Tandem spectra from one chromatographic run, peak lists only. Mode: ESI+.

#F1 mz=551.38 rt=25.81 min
strong (>30%): 533.279 532.524 534.317 505.325 487.195
medium (5-30%): 457.209 500.974 507.382 503.284 488.425

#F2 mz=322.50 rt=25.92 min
strong (>30%): 244.140
medium (5-30%): 252.845 282.830 263.258 303.359 294.309 305.295 241.060 221.200 200.829

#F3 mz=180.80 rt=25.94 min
strong (>30%): 100.949 101.916 148.022 162.929
medium (5-30%): 135.972 151.189 162.067 122.947 165.843 134.902

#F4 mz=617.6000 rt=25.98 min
strong (>30%): 599.570 368.428 442.693 476.367
medium (5-30%): 559.525 349.395 475.353 598.509 571.556 544.409

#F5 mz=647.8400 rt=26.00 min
strong (>30%): 629.520 365.211 603.266 573.962 543.135 573.128 600.549
medium (5-30%): 494.698 417.434 281.015

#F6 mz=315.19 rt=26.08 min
strong (>30%): 296.314 269.293 299.361
medium (5-30%): 187.113 282.280 270.162 279.057 300.993 273.267 288.217

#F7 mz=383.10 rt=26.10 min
strong (>30%): 364.391 365.371 349.139
medium (5-30%): 324.297 350.270 336.212 308.163 351.329 323.384 327.236

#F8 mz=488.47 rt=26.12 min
strong (>30%): 305.116 306.224
medium (5-30%): 471.405 469.409 470.422 429.347 443.418 431.327
weak (<5%): 205.021 455.216

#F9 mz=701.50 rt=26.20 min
strong (>30%): 419.314 643.456 641.440 683.706 669.215 682.642 684.740 418.313 642.439 451.296

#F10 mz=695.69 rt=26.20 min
strong (>30%): 413.358
medium (5-30%): 676.579 677.627 305.255 412.209 553.508 678.532 650.261 635.514 649.150

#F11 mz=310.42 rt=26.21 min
strong (>30%): 263.327 281.191 291.108 251.067 137.148 293.274
medium (5-30%): 138.166 239.012 292.284 237.206

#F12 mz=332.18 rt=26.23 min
strong (>30%): 206.090
medium (5-30%): 261.109 294.142 207.155 302.351 148.024 315.198 314.164 287.214
weak (<5%): 149.029

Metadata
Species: Mus musculus
MS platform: LTQ FT
Run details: material: motor pool tissue section
Project: mouse embryo tissue section nanoDESI data dependent collection
